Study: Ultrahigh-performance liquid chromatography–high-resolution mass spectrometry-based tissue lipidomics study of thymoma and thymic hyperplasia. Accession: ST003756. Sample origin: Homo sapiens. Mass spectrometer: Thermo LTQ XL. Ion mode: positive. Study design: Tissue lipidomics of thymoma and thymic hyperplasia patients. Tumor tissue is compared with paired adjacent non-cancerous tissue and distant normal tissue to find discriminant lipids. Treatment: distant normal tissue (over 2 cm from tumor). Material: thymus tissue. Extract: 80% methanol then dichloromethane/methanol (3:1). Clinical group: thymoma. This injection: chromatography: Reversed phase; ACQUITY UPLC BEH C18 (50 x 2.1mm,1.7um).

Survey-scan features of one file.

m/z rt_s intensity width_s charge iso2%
290.269 71 4.3e3 14 - -
480.424 71 2.8e3 6 - -
558.353 71 2.7e3 4 - -
846.574 72 1.8e4 7 2 -
103.130 72 1.3e4 33 - -
621.436 72 1.1e4 10 2 -
802.546 72 7.0e3 11 2 -
601.437 72 5.6e3 4 2 -
622.407 72 4.3e3 15 - -
170.066 72 3.5e3 10 - -
574.399 72 3.4e3 9 - -
496.419 73 3.1e4 7 1 -
824.563 73 1.3e4 8 2 -
422.346 73 1.1e4 5 - -
437.344 73 9.3e3 22 - -
579.425 73 7.8e3 5 - -
965.154 73 7.4e3 4 - -
198.686 73 7.2e3 17 - -
384.934 73 5.2e3 13 - -
824.048 73 4.4e3 9 - -
795.524 73 4.2e3 10 2 -
843.531 73 3.7e3 5 - -
327.200 73 3.7e3 16 - -
488.356 73 2.8e3 17 - -
742.479 73 2.7e3 5 - -
256.263 74 3.4e4 5 - -
537.533 74 2.3e4 4 - -
802.552 74 1.2e4 4 2 -
557.411 74 6.2e3 4 - -
773.511 74 5.9e3 10 2 -
794.739 74 5.2e3 8 - -
626.480 74 5.1e3 5 - -
482.150 74 4.7e3 5 - -
459.414 74 4.5e3 4 - -
846.063 74 4.1e3 9 - -
400.378 74 3.8e3 5 - -
452.393 75 3.6e4 8 1 -
173.132 75 1.6e4 4 - -
448.183 75 1.1e4 5 - -
803.042 75 9.6e3 6 - -
780.533 75 9.4e3 8 - -
599.422 75 8.7e3 7 2 -
371.100 75 7.5e3 4 - -
227.212 75 7.3e3 6 - -
458.304 75 6.5e3 7 - -
436.398 75 5.2e3 8 - -
535.399 75 5.1e3 5 - -
802.033 75 4.8e3 9 - -
532.226 75 3.8e3 6 - -
270.243 75 3.7e3 9 - -
399.320 75 2.7e3 4 - -
428.408 76 1.9e4 7 - -
562.480 76 7.5e3 5 - -
366.230 76 6.0e3 5 - -
789.005 76 4.3e3 6 - -
582.455 76 4.1e3 6 - -
444.361 76 3.8e3 6 - -
708.487 76 2.8e3 6 - -
408.367 77 3.0e4 9 1 -
327.336 77 1.4e4 9 1 -
917.781 77 8.6e3 6 - -
694.462 77 6.1e3 5 - -
170.096 77 5.1e3 7 - -
219.174 77 5.1e3 4 - -
272.222 77 4.9e3 6 - -
388.261 77 4.2e3 12 - -
347.334 77 2.6e3 14 - -
299.305 78 5.8e4 8 1 -
682.518 78 1.3e4 7 1 -
196.801 78 9.7e3 13 - -
236.167 78 5.7e3 6 - -
209.153 78 4.8e3 10 - -
780.540 78 3.3e3 14 2 -
758.507 78 2.9e3 10 - -
365.156 78 2.7e3 5 - -
482.322 79 5.2e4 6 1 -
304.260 79 2.4e4 6 1 -
331.283 79 1.6e4 7 - -
966.788 79 1.4e4 5 1 -
508.338 79 1.3e4 9 1 -
105.042 79 1.2e4 5 - -
437.191 79 9.2e3 5 - -
308.294 79 6.7e3 5 - -
706.505 79 5.6e3 4 - -
424.281 79 5.3e3 9 - -
736.002 79 4.5e3 4 - -
226.180 79 4.2e3 10 - -
401.247 80 7.5e4 7 1 -
348.310 80 7.4e4 5 1 -
386.326 80 4.4e4 6 1 -
707.500 80 3.9e4 6 1 -
690.531 80 3.5e4 5 - -
415.235 80 2.2e4 7 1 -
229.199 80 2.0e4 10 - -
549.316 80 1.4e4 6 1 -
349.182 80 1.1e4 6 - -
634.535 80 7.9e3 4 - -
488.392 80 7.6e3 13 - -
447.251 80 7.5e3 7 - -
406.329 80 7.3e3 3 - -
